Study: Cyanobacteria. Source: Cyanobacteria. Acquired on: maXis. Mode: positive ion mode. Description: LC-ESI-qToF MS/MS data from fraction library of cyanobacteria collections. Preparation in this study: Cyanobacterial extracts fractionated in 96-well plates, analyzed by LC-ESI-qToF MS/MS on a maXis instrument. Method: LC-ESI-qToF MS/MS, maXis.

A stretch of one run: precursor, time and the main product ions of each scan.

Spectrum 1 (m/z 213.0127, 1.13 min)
Peak m/z | Height
:--- | :---
137.000 | 100
146.004 | 59
116.005 | 51
176.006 | 32
137.994 | 25
97.996 | 22
147.000 | 22
162.973 | 17
106.999 | 13
115.967 | 12

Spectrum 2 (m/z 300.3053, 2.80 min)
Peak m/z | Height
:--- | :---
221.112 | 100
220.102 | 49
140.140 | 44
219.097 | 36
223.092 | 32
212.800 | 28
211.058 | 26
187.194 | 25
101.005 | 25
186.103 | 25

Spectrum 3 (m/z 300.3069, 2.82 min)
Peak m/z | Height
:--- | :---
221.114 | 100
219.093 | 82
220.099 | 47
240.980 | 47
140.142 | 43
222.112 | 43
221.050 | 41
236.985 | 39
237.109 | 30
297.115 | 27

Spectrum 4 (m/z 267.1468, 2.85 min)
Peak m/z | Height
:--- | :---
233.110 | 100
149.054 | 72
216.093 | 59
120.051 | 59
265.106 | 59
265.138 | 55
234.107 | 48
249.105 | 48
139.046 | 42
158.034 | 41

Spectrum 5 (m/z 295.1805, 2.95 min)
Peak m/z | Height
:--- | :---
219.098 | 100
217.084 | 44
265.135 | 37
213.089 | 31
220.109 | 31
293.090 | 30
170.074 | 26
227.051 | 26
241.128 | 26
175.139 | 25

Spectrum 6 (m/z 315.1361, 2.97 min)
Peak m/z | Height
:--- | :---
221.076 | 100
161.042 | 44
204.083 | 43
297.179 | 42
313.171 | 42
187.078 | 41
281.095 | 41
198.095 | 40
217.104 | 40
99.987 | 39

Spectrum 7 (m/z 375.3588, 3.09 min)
Peak m/z | Height
:--- | :---
270.241 | 100
271.242 | 25
226.216 | 12
373.199 | 10
293.202 | 6
157.060 | 6
243.068 | 6
278.163 | 6
163.052 | 5
283.208 | 5

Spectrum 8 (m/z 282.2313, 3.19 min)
Peak m/z | Height
:--- | :---
203.103 | 100
236.116 | 10
204.105 | 10
221.113 | 8
273.095 | 8
205.117 | 7
193.083 | 5
101.000 | 5
247.216 | 5
181.122 | 4

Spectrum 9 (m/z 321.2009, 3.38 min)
Peak m/z | Height
:--- | :---
162.971 | 100
223.119 | 91
180.983 | 67
240.983 | 59
225.146 | 34
281.108 | 32
245.150 | 31
245.077 | 30
301.211 | 29
196.074 | 25

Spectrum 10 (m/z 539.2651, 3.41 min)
Peak m/z | Height
:--- | :---
367.139 | 100
343.052 | 76
257.047 | 70
507.481 | 66
217.101 | 62
172.162 | 60
108.993 | 57
123.116 | 57
159.091 | 57
299.182 | 57

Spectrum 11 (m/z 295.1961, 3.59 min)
Peak m/z | Height
:--- | :---
160.133 | 100
293.212 | 84
293.247 | 80
219.094 | 79
203.101 | 78
109.099 | 75
293.149 | 74
223.916 | 65
180.821 | 61
155.038 | 57

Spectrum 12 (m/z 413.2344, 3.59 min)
Peak m/z | Height
:--- | :---
217.083 | 100
159.040 | 50
243.090 | 42
189.122 | 40
369.162 | 40
216.076 | 39
256.989 | 37
219.098 | 31
330.858 | 30
399.245 | 29

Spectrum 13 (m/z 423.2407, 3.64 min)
Peak m/z | Height
:--- | :---
288.920 | 100
281.840 | 81
153.016 | 76
48.026 | 74
224.897 | 71
107.082 | 69
237.126 | 69
164.078 | 64
398.168 | 64
171.114 | 62

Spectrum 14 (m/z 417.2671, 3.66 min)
Peak m/z | Height
:--- | :---
244.143 | 100
219.097 | 70
285.147 | 39
245.113 | 38
215.102 | 32
415.209 | 32
399.210 | 28
204.109 | 26
400.221 | 26
287.165 | 25

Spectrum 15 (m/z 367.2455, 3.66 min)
Peak m/z | Height
:--- | :---
333.202 | 100
207.100 | 76
221.115 | 39
367.246 | 35
279.120 | 34
237.077 | 34
195.095 | 33
365.195 | 26
316.862 | 25
131.081 | 24

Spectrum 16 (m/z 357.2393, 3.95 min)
Peak m/z | Height
:--- | :---
133.063 | 100
355.195 | 85
145.100 | 80
355.134 | 76
301.217 | 71
147.043 | 69
125.099 | 68
251.140 | 68
301.190 | 68
130.896 | 67

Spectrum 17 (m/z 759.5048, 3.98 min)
Peak m/z | Height
:--- | :---
391.207 | 100
392.212 | 26
287.162 | 21
393.221 | 12
307.090 | 11
247.127 | 10
303.123 | 10
199.072 | 9
357.203 | 9
151.035 | 9

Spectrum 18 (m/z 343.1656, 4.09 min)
Peak m/z | Height
:--- | :---
341.173 | 100
199.146 | 79
341.206 | 74
308.784 | 67
254.164 | 62
317.175 | 62
211.151 | 59
319.176 | 59
274.023 | 58
185.131 | 57

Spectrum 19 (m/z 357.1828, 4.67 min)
Peak m/z | Height
:--- | :---
313.178 | 100
314.181 | 91
315.173 | 83
355.190 | 74
289.116 | 69
256.093 | 60
279.200 | 59
169.091 | 56
155.079 | 53
315.040 | 53

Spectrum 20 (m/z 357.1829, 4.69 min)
Peak m/z | Height
:--- | :---
217.074 | 100
332.198 | 99
355.190 | 81
253.247 | 73
145.104 | 66
133.066 | 63
270.168 | 63
92.066 | 60
151.088 | 58
239.929 | 58

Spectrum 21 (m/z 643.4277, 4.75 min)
Peak m/z | Height
:--- | :---
357.145 | 100
358.151 | 31
357.205 | 16
358.207 | 13
640.394 | 9
340.161 | 9
359.217 | 9
279.143 | 9
359.151 | 8
641.337 | 8

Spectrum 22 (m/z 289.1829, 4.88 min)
Peak m/z | Height
:--- | :---
229.072 | 100
155.104 | 64
251.197 | 60
247.082 | 40
233.085 | 36
211.063 | 30
233.192 | 28
252.201 | 28
122.098 | 24
269.212 | 24

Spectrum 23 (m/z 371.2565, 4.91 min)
Peak m/z | Height
:--- | :---
285.117 | 100
315.122 | 76
291.195 | 55
303.123 | 42
343.180 | 42
355.166 | 38
369.187 | 36
286.112 | 36
137.056 | 35
150.947 | 35

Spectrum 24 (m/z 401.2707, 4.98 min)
Peak m/z | Height
:--- | :---
274.151 | 100
303.154 | 39
355.183 | 37
399.214 | 27
167.064 | 25
291.153 | 23
275.154 | 22
315.159 | 22
219.100 | 20
314.189 | 15

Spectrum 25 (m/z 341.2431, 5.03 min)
Peak m/z | Height
:--- | :---
339.191 | 100
323.195 | 59
324.202 | 28
326.172 | 27
201.091 | 21
297.186 | 19
133.100 | 18
174.110 | 17
185.028 | 17
157.101 | 16

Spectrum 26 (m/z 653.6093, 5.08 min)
Peak m/z | Height
:--- | :---
338.264 | 100
339.268 | 20
336.249 | 18
341.207 | 10
337.249 | 5
340.266 | 4
339.200 | 4
338.316 | 4
357.140 | 4
369.204 | 3

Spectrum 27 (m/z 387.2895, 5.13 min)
Peak m/z | Height
:--- | :---
309.201 | 100
385.232 | 88
271.129 | 49
207.093 | 46
233.012 | 43
384.960 | 40
245.114 | 36
219.132 | 36
355.201 | 35
354.695 | 34

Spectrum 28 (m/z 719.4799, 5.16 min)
Peak m/z | Height
:--- | :---
383.218 | 100
363.214 | 60
385.197 | 47
379.183 | 39
364.216 | 20
384.225 | 20
380.195 | 11
381.202 | 8
307.160 | 8
387.255 | 8

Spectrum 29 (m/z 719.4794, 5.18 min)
Peak m/z | Height
:--- | :---
383.220 | 100
363.212 | 63
385.195 | 24
384.224 | 22
379.186 | 20
364.213 | 18
401.232 | 15
386.200 | 11
380.189 | 10
220.100 | 8

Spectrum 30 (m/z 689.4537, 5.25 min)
Peak m/z | Height
:--- | :---
357.202 | 100
358.205 | 26
357.145 | 15
339.188 | 14
363.211 | 13
213.166 | 9
469.996 | 9
194.056 | 9
359.150 | 9
220.102 | 8

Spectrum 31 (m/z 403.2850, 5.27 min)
Peak m/z | Height
:--- | :---
401.229 | 100
315.160 | 25
275.131 | 20
167.064 | 19
373.171 | 16
259.141 | 16
234.125 | 15
401.179 | 15
130.937 | 14
369.212 | 14

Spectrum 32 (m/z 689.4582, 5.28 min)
Peak m/z | Height
:--- | :---
357.203 | 100
271.127 | 20
358.209 | 18
363.211 | 13
339.190 | 13
357.146 | 12
272.145 | 12
173.091 | 11
145.068 | 10
190.091 | 10

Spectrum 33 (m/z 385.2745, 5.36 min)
Peak m/z | Height
:--- | :---
383.217 | 100
219.101 | 50
309.203 | 25
243.188 | 22
253.720 | 21
364.803 | 20
282.066 | 20
150.947 | 19
203.080 | 18
334.120 | 18

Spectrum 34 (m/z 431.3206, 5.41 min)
Peak m/z | Height
:--- | :---
429.259 | 100
233.144 | 10
219.101 | 10
232.143 | 9
333.202 | 9
235.098 | 8
265.105 | 8
136.083 | 8
317.134 | 7
323.141 | 7

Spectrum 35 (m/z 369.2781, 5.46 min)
Peak m/z | Height
:--- | :---
367.220 | 100
345.213 | 90
327.194 | 87
204.115 | 73
211.018 | 66
328.211 | 64
349.165 | 61
257.196 | 59
329.197 | 59
159.076 | 53

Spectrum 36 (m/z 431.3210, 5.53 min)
Peak m/z | Height
:--- | :---
429.263 | 100
340.193 | 68
335.223 | 66
428.245 | 55
248.142 | 50
287.114 | 44
269.104 | 42
207.095 | 40
254.043 | 40
131.051 | 39

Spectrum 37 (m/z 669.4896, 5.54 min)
Peak m/z | Height
:--- | :---
335.217 | 100
357.202 | 62
358.202 | 33
336.222 | 24
191.065 | 22
357.143 | 16
359.183 | 16
235.132 | 15
359.218 | 14
206.128 | 13

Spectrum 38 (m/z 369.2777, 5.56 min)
Peak m/z | Height
:--- | :---
327.190 | 100
345.203 | 72
328.198 | 49
204.109 | 48
367.230 | 46
323.714 | 41
291.041 | 40
165.004 | 39
349.285 | 37
195.102 | 34

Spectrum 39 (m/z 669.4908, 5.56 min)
Peak m/z | Height
:--- | :---
335.218 | 100
357.199 | 66
235.127 | 24
336.223 | 24
151.036 | 21
206.126 | 20
358.203 | 17
359.225 | 16
339.189 | 15
372.165 | 12

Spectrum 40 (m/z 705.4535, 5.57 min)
Peak m/z | Height
:--- | :---
371.159 | 100
369.239 | 76
363.218 | 40
373.161 | 26
355.161 | 22
702.433 | 20
372.164 | 18
364.214 | 17
364.251 | 13
370.243 | 12

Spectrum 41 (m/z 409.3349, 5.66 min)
Peak m/z | Height
:--- | :---
407.239 | 100
335.217 | 31
371.164 | 14
249.245 | 6
132.984 | 6
167.100 | 6
322.195 | 6
318.111 | 6
382.450 | 6
385.202 | 5

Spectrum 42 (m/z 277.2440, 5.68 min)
Peak m/z | Height
:--- | :---
95.085 | 100
137.135 | 76
191.142 | 71
181.118 | 55
151.111 | 48
275.205 | 48
123.118 | 46
135.115 | 44
93.068 | 41
109.101 | 40

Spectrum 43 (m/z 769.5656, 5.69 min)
Peak m/z | Height
:--- | :---
385.234 | 100
407.239 | 97
386.237 | 35
408.244 | 34
403.244 | 15
404.250 | 11
219.098 | 9
387.238 | 8
409.241 | 7
315.157 | 7

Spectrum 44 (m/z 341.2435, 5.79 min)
Peak m/z | Height
:--- | :---
339.191 | 100
325.211 | 60
279.193 | 58
299.200 | 46
129.068 | 43
201.125 | 37
275.193 | 37
119.083 | 33
176.117 | 31
281.190 | 28

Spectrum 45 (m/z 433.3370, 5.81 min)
Peak m/z | Height
:--- | :---
431.277 | 100
359.223 | 81
397.303 | 33
163.072 | 28
198.035 | 25
275.092 | 25
431.236 | 25
335.213 | 25
397.235 | 25
415.091 | 25

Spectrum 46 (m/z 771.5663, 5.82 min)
Peak m/z | Height
:--- | :---
385.235 | 100
407.238 | 95
386.231 | 39
405.257 | 30
413.232 | 28
404.248 | 23
219.098 | 20
408.239 | 16
311.128 | 16
341.186 | 14

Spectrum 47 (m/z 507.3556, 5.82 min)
Peak m/z | Height
:--- | :---
505.318 | 100
379.225 | 63
482.732 | 59
295.185 | 57
108.050 | 56
447.204 | 56
328.653 | 54
168.104 | 52
210.123 | 51
486.280 | 51

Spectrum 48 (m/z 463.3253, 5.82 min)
Peak m/z | Height
:--- | :---
460.766 | 100
419.179 | 69
357.186 | 68
166.089 | 60
303.131 | 60
385.226 | 60
435.190 | 59
442.187 | 59
201.049 | 57
195.138 | 56

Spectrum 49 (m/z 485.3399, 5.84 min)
Peak m/z | Height
:--- | :---
482.275 | 100
483.310 | 79
383.163 | 71
385.234 | 52
442.184 | 51
483.261 | 50
222.135 | 47
401.169 | 45
119.089 | 44
422.255 | 44

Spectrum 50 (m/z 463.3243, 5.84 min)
Peak m/z | Height
:--- | :---
460.764 | 100
385.228 | 72
461.289 | 68
442.197 | 54
460.278 | 50
424.165 | 39
155.098 | 38
321.170 | 37
244.131 | 36
210.124 | 34

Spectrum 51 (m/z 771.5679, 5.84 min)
Peak m/z | Height
:--- | :---
385.233 | 100
407.235 | 93
386.236 | 66
433.294 | 48
413.229 | 44
311.126 | 38
408.245 | 35
409.293 | 33
431.279 | 29
387.238 | 28

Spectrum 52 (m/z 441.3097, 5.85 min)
Peak m/z | Height
:--- | :---
221.140 | 100
438.761 | 99
341.204 | 78
365.203 | 71
331.202 | 69
371.165 | 69
291.234 | 67
362.212 | 65
438.255 | 64
299.184 | 63

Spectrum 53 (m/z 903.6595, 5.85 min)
Peak m/z | Height
:--- | :---
269.100 | 100
448.185 | 98
901.459 | 98
293.052 | 96
596.086 | 96
303.139 | 94
387.153 | 94
247.199 | 91
518.525 | 89
581.171 | 89

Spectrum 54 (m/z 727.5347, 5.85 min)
Peak m/z | Height
:--- | :---
385.233 | 100
386.241 | 39
369.240 | 30
361.235 | 26
363.248 | 19
389.230 | 16
403.250 | 16
375.177 | 15
363.189 | 15
431.275 | 14

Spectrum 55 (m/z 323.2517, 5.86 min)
Peak m/z | Height
:--- | :---
193.082 | 100
194.086 | 18
321.237 | 17
207.097 | 8
142.127 | 7
244.270 | 6
163.146 | 6
225.165 | 6
191.103 | 6
305.201 | 6

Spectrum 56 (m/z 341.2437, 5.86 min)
Peak m/z | Height
:--- | :---
325.212 | 100
326.225 | 48
169.055 | 39
139.118 | 35
153.040 | 33
215.082 | 33
279.195 | 33
181.077 | 31
82.036 | 30
183.116 | 30

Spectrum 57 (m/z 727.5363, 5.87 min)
Peak m/z | Height
:--- | :---
385.232 | 100
369.238 | 71
387.247 | 31
361.236 | 26
386.241 | 24
363.250 | 23
371.159 | 23
433.288 | 22
413.369 | 17
268.088 | 17

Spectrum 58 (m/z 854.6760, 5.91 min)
Peak m/z | Height
:--- | :---
165.091 | 100
245.201 | 61
535.258 | 61
247.206 | 59
291.234 | 57
181.123 | 54
298.167 | 53
387.267 | 52
476.264 | 52
563.724 | 51

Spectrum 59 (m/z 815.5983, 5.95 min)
Peak m/z | Height
:--- | :---
385.233 | 100
433.292 | 96
811.555 | 90
386.242 | 79
413.221 | 75
481.256 | 73
186.112 | 66
210.937 | 59
384.164 | 58
555.250 | 55

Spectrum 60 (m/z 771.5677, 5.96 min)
Peak m/z | Height
:--- | :---
385.232 | 100
413.235 | 94
407.241 | 77
158.000 | 47
433.290 | 41
357.166 | 27
767.538 | 26
243.124 | 26
414.233 | 23
149.897 | 22

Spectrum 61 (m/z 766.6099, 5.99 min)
Peak m/z | Height
:--- | :---
385.235 | 100
403.244 | 48
401.229 | 21
404.244 | 18
386.240 | 18
387.249 | 14
749.495 | 12
407.237 | 12
247.200 | 11
133.086 | 11

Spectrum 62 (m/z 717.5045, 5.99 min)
Peak m/z | Height
:--- | :---
385.234 | 100
381.203 | 50
363.189 | 32
382.206 | 19
386.236 | 16
387.249 | 12
389.262 | 12
383.213 | 11
171.040 | 10
219.095 | 10

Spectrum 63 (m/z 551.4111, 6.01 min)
Peak m/z | Height
:--- | :---
375.189 | 100
357.181 | 96
235.063 | 90
253.071 | 65
185.095 | 57
461.269 | 48
177.084 | 44
339.163 | 44
181.120 | 43
155.065 | 43

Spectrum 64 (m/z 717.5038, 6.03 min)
Peak m/z | Height
:--- | :---
385.233 | 100
381.201 | 50
363.192 | 25
241.079 | 20
715.417 | 12
255.052 | 11
359.221 | 11
382.210 | 11
355.241 | 10
403.238 | 10

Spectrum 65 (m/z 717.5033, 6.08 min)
Peak m/z | Height
:--- | :---
385.233 | 100
381.199 | 43
355.240 | 20
363.188 | 18
172.049 | 13
201.046 | 11
189.047 | 9
382.193 | 9
357.164 | 8
379.229 | 8

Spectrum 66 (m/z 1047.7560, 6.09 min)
Peak m/z | Height
:--- | :---
357.173 | 100
375.184 | 88
195.032 | 24
393.195 | 21
213.044 | 21
376.188 | 21
358.179 | 18
693.406 | 16
371.157 | 14
179.037 | 13

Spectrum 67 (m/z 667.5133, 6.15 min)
Peak m/z | Height
:--- | :---
353.199 | 100
257.105 | 80
239.095 | 56
357.172 | 45
371.210 | 44
359.216 | 40
275.118 | 35
335.189 | 26
375.186 | 25
336.194 | 23

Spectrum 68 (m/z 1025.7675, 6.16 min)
Peak m/z | Height
:--- | :---
357.173 | 100
375.183 | 100
195.031 | 40
358.174 | 31
213.040 | 30
671.418 | 29
231.050 | 27
335.188 | 25
371.165 | 25
393.193 | 24

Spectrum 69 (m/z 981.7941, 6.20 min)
Peak m/z | Height
:--- | :---
667.444 | 100
353.197 | 82
257.105 | 67
239.094 | 61
275.116 | 51
335.187 | 47
668.446 | 39
371.210 | 32
669.454 | 24
535.329 | 21

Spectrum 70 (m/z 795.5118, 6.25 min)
Peak m/z | Height
:--- | :---
433.292 | 100
434.297 | 28
385.235 | 25
386.232 | 19
387.251 | 12
263.129 | 11
447.066 | 8
453.226 | 8
432.279 | 8
318.153 | 7

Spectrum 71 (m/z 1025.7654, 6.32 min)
Peak m/z | Height
:--- | :---
375.185 | 100
689.431 | 93
357.171 | 83
529.283 | 58
335.191 | 55
211.064 | 47
353.199 | 46
690.436 | 40
393.192 | 35
371.209 | 32

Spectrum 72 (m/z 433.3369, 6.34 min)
Peak m/z | Height
:--- | :---
337.236 | 100
431.282 | 57
211.059 | 48
247.080 | 43
235.129 | 42
239.088 | 39
229.075 | 38
162.159 | 32
326.011 | 31
212.089 | 28

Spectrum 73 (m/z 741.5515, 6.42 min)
Peak m/z | Height
:--- | :---
375.247 | 100
211.063 | 50
385.229 | 46
363.239 | 36
404.719 | 36
353.201 | 33
101.852 | 31
433.287 | 30
387.252 | 29
245.139 | 29

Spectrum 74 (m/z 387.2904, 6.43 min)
Peak m/z | Height
:--- | :---
385.234 | 100
301.223 | 4
385.178 | 3
351.650 | 3
305.880 | 3
185.063 | 3
259.211 | 3
187.140 | 3
320.685 | 3
182.003 | 3

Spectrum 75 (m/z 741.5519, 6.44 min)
Peak m/z | Height
:--- | :---
401.220 | 100
385.227 | 87
433.295 | 85
434.291 | 82
375.254 | 81
448.754 | 74
739.395 | 69
363.161 | 67
457.396 | 64
217.089 | 63

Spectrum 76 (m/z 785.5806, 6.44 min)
Peak m/z | Height
:--- | :---
385.232 | 100
375.248 | 85
387.248 | 84
433.291 | 54
449.293 | 49
207.094 | 49
782.463 | 47
445.253 | 46
423.231 | 43
419.184 | 36

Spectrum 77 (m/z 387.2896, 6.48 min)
Peak m/z | Height
:--- | :---
385.233 | 100
219.096 | 14
385.180 | 6
344.288 | 4
369.190 | 3
379.174 | 3
342.275 | 3
237.055 | 3
297.243 | 3
334.182 | 3

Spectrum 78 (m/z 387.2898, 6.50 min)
Peak m/z | Height
:--- | :---
385.233 | 100
385.177 | 10
385.289 | 6
206.063 | 5
345.177 | 5
109.095 | 4
140.052 | 4
311.127 | 4
376.789 | 4
371.261 | 4

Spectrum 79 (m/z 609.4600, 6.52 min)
Peak m/z | Height
:--- | :---
270.313 | 100
197.086 | 82
422.974 | 65
541.348 | 65
209.054 | 64
606.461 | 64
307.183 | 63
361.205 | 62
175.141 | 60
469.215 | 60

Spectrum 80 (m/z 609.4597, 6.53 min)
Peak m/z | Height
:--- | :---
155.073 | 100
270.311 | 99
175.076 | 85
297.244 | 79
223.092 | 75
606.414 | 73
324.177 | 71
410.188 | 71
449.181 | 71
481.216 | 68

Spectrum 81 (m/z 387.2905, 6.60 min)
Peak m/z | Height
:--- | :---
385.231 | 100
385.177 | 23
309.179 | 18
385.287 | 17
258.952 | 11
286.162 | 10
133.836 | 9
119.093 | 9
69.994 | 8
211.060 | 8

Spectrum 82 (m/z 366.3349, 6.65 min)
Peak m/z | Height
:--- | :---
286.311 | 100
177.125 | 91
364.267 | 89
347.260 | 86
255.145 | 76
210.103 | 73
234.145 | 73
163.105 | 70
363.976 | 68
91.053 | 66

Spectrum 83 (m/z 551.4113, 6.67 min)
Peak m/z | Height
:--- | :---
156.081 | 100
492.087 | 59
296.120 | 58
121.100 | 55
175.113 | 54
418.896 | 54
423.238 | 54
164.070 | 52
111.052 | 51
259.170 | 51

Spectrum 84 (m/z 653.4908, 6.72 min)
Peak m/z | Height
:--- | :---
338.242 | 100
337.234 | 94
344.189 | 55
651.325 | 55
109.066 | 52
189.028 | 50
386.695 | 50
265.201 | 49
511.965 | 49
113.036 | 48

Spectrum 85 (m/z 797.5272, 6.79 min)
Peak m/z | Height
:--- | :---
795.423 | 100
390.293 | 66
387.247 | 55
597.304 | 49
465.265 | 47
258.072 | 40
431.270 | 39
433.291 | 38
388.251 | 36
795.525 | 36

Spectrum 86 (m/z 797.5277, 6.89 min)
Peak m/z | Height
:--- | :---
795.437 | 100
557.276 | 54
387.239 | 48
413.261 | 42
389.193 | 41
611.334 | 41
333.128 | 40
726.890 | 39
403.176 | 38
470.307 | 38

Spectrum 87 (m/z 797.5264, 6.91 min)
Peak m/z | Height
:--- | :---
795.423 | 100
387.249 | 70
501.251 | 60
280.118 | 37
375.137 | 37
470.220 | 34
293.133 | 33
639.341 | 33
429.215 | 32
417.178 | 32

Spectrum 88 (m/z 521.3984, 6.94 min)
Peak m/z | Height
:--- | :---
519.316 | 100
507.490 | 49
518.380 | 47
389.286 | 40
423.257 | 40
283.187 | 40
415.237 | 40
429.108 | 40
186.109 | 38
376.872 | 38

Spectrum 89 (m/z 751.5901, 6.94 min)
Peak m/z | Height
:--- | :---
387.248 | 100
388.253 | 27
389.259 | 21
390.271 | 6
207.092 | 5
415.213 | 3
391.275 | 3
364.078 | 3
688.795 | 3
187.080 | 3

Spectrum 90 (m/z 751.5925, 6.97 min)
Peak m/z | Height
:--- | :---
387.249 | 100
388.251 | 44
389.261 | 15
390.304 | 12
262.171 | 11
749.416 | 9
214.097 | 8
412.206 | 8
641.292 | 8
131.083 | 7

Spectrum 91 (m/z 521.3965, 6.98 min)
Peak m/z | Height
:--- | :---
406.246 | 100
219.082 | 89
205.093 | 84
387.251 | 81
171.082 | 79
419.140 | 75
493.248 | 75
245.061 | 73
485.052 | 73
364.876 | 72

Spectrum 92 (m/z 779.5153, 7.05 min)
Peak m/z | Height
:--- | :---
417.297 | 100
418.301 | 28
387.250 | 27
388.254 | 8
543.287 | 5
419.297 | 5
448.245 | 4
391.840 | 4
420.217 | 4
455.688 | 4

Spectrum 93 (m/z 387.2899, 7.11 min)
Peak m/z | Height
:--- | :---
385.167 | 100
385.241 | 76
303.085 | 66
149.094 | 65
262.186 | 65
180.040 | 64
257.152 | 63
207.113 | 61
293.190 | 61
153.092 | 58

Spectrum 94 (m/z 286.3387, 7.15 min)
Peak m/z | Height
:--- | :---
284.327 | 100
284.295 | 45
268.300 | 37
141.988 | 27
250.163 | 26
172.099 | 25
244.728 | 25
228.102 | 23
245.151 | 23
125.096 | 23

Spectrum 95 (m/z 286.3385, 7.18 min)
Peak m/z | Height
:--- | :---
284.327 | 100
113.131 | 84
241.161 | 82
243.074 | 70
143.081 | 63
247.895 | 63
267.265 | 62
144.089 | 58
164.152 | 55
193.053 | 55

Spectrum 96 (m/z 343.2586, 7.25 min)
Peak m/z | Height
:--- | :---
289.175 | 100
273.190 | 82
315.203 | 82
131.083 | 80
175.010 | 80
294.335 | 80
187.037 | 77
241.164 | 77
327.346 | 74
117.068 | 72

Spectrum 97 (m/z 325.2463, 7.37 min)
Peak m/z | Height
:--- | :---
277.185 | 100
276.191 | 82
122.061 | 77
176.151 | 77
144.087 | 74
286.296 | 73
226.108 | 70
323.195 | 68
308.274 | 66
163.077 | 65

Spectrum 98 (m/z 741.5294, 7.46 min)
Peak m/z | Height
:--- | :---
374.301 | 100
375.301 | 35
392.311 | 27
376.316 | 18
133.103 | 14
262.172 | 12
319.300 | 12
225.136 | 11
125.056 | 10
170.100 | 9

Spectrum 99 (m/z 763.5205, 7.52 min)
Peak m/z | Height
:--- | :---
392.311 | 100
262.177 | 35
393.314 | 16
374.303 | 15
495.368 | 15
263.180 | 14
375.300 | 13
341.216 | 11
723.589 | 11
392.256 | 11

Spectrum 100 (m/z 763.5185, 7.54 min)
Peak m/z | Height
:--- | :---
392.312 | 100
393.314 | 38
262.176 | 30
391.248 | 15
761.446 | 13
565.318 | 12
263.181 | 11
635.348 | 10
717.388 | 9
631.341 | 8

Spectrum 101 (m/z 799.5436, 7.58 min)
Peak m/z | Height
:--- | :---
797.447 | 100
559.281 | 69
765.446 | 68
323.188 | 63
391.176 | 63
599.313 | 55
447.212 | 51
501.285 | 51
671.332 | 50
613.307 | 47

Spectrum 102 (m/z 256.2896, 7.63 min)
Peak m/z | Height
:--- | :---
107.094 | 100
175.117 | 100
121.907 | 98
246.193 | 95
156.134 | 91
129.069 | 89
188.782 | 89
162.975 | 86
221.184 | 82
233.134 | 82

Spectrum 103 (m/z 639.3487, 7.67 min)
Peak m/z | Height
:--- | :---
579.261 | 100
581.278 | 43
580.260 | 41
477.219 | 36
637.307 | 36
523.192 | 29
479.216 | 25
215.108 | 24
404.172 | 23
241.096 | 22

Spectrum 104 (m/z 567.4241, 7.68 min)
Peak m/z | Height
:--- | :---
479.278 | 100
455.278 | 55
481.285 | 40
439.283 | 39
204.111 | 35
480.275 | 34
565.353 | 32
438.282 | 29
550.358 | 29
362.944 | 28

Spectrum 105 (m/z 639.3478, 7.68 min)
Peak m/z | Height
:--- | :---
579.259 | 100
580.255 | 30
265.106 | 14
536.263 | 13
491.204 | 12
551.228 | 12
524.806 | 10
613.245 | 10
287.947 | 10
123.081 | 10

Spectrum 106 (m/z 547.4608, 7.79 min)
Peak m/z | Height
:--- | :---
311.188 | 100
293.177 | 64
329.200 | 33
545.366 | 25
545.413 | 20
330.199 | 18
294.182 | 17
452.239 | 11
312.197 | 10
310.804 | 10

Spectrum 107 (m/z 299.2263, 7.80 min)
Peak m/z | Height
:--- | :---
238.222 | 100
214.916 | 75
220.208 | 57
259.227 | 57
256.230 | 55
109.103 | 53
252.183 | 50
245.146 | 50
126.845 | 49
276.182 | 49

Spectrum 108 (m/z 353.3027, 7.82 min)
Peak m/z | Height
:--- | :---
336.320 | 100
156.177 | 40
310.169 | 40
121.098 | 38
142.153 | 35
252.130 | 35
316.145 | 35
251.236 | 35
317.190 | 35
335.296 | 35

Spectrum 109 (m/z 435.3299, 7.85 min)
Peak m/z | Height
:--- | :---
433.291 | 100
239.177 | 22
400.263 | 21
340.663 | 20
385.224 | 20
376.300 | 19
219.205 | 19
415.328 | 19
237.183 | 17
263.128 | 17

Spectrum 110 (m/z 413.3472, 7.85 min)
Peak m/z | Height
:--- | :---
395.292 | 100
376.320 | 89
189.090 | 76
283.165 | 64
193.191 | 52
241.124 | 52
339.272 | 52
357.276 | 51
367.250 | 50
284.169 | 46

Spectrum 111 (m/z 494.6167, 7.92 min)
Peak m/z | Height
:--- | :---
416.284 | 100
453.300 | 91
226.970 | 82
251.171 | 76
421.126 | 73
492.289 | 66
255.126 | 64
222.126 | 58
415.283 | 58
454.312 | 57

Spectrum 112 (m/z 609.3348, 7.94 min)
Peak m/z | Height
:--- | :---
549.242 | 100
591.264 | 98
550.258 | 77
559.239 | 77
504.244 | 76
521.258 | 65
592.282 | 65
552.267 | 56
606.369 | 55
477.218 | 54

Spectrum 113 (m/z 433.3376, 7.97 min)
Peak m/z | Height
:--- | :---
415.279 | 100
347.218 | 52
348.221 | 30
416.285 | 29
245.913 | 17
122.114 | 16
382.212 | 16
397.307 | 15
414.295 | 15
407.222 | 15

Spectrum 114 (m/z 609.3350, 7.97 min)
Peak m/z | Height
:--- | :---
478.228 | 100
577.240 | 98
476.223 | 82
591.261 | 75
531.239 | 73
504.238 | 68
550.258 | 67
447.251 | 63
396.871 | 62
503.249 | 59

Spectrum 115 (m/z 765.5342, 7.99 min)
Peak m/z | Height
:--- | :---
763.447 | 100
719.415 | 56
567.322 | 53
567.303 | 51
747.437 | 46
349.215 | 45
495.239 | 38
525.278 | 36
677.357 | 35
600.317 | 34

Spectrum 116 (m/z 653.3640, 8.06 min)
Peak m/z | Height
:--- | :---
620.291 | 100
619.286 | 93
621.254 | 46
592.282 | 43
621.303 | 40
594.286 | 36
349.211 | 34
651.421 | 34
460.224 | 33
560.278 | 30

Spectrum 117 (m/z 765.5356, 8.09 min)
Peak m/z | Height
:--- | :---
763.432 | 100
527.291 | 95
677.354 | 70
639.346 | 68
485.258 | 61
486.264 | 57
226.950 | 55
761.474 | 55
763.520 | 53
543.323 | 52

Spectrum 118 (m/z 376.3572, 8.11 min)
Peak m/z | Height
:--- | :---
181.037 | 100
147.050 | 91
225.085 | 91
238.092 | 79
213.119 | 77
314.175 | 73
332.188 | 70
374.256 | 68
172.039 | 65
335.257 | 65
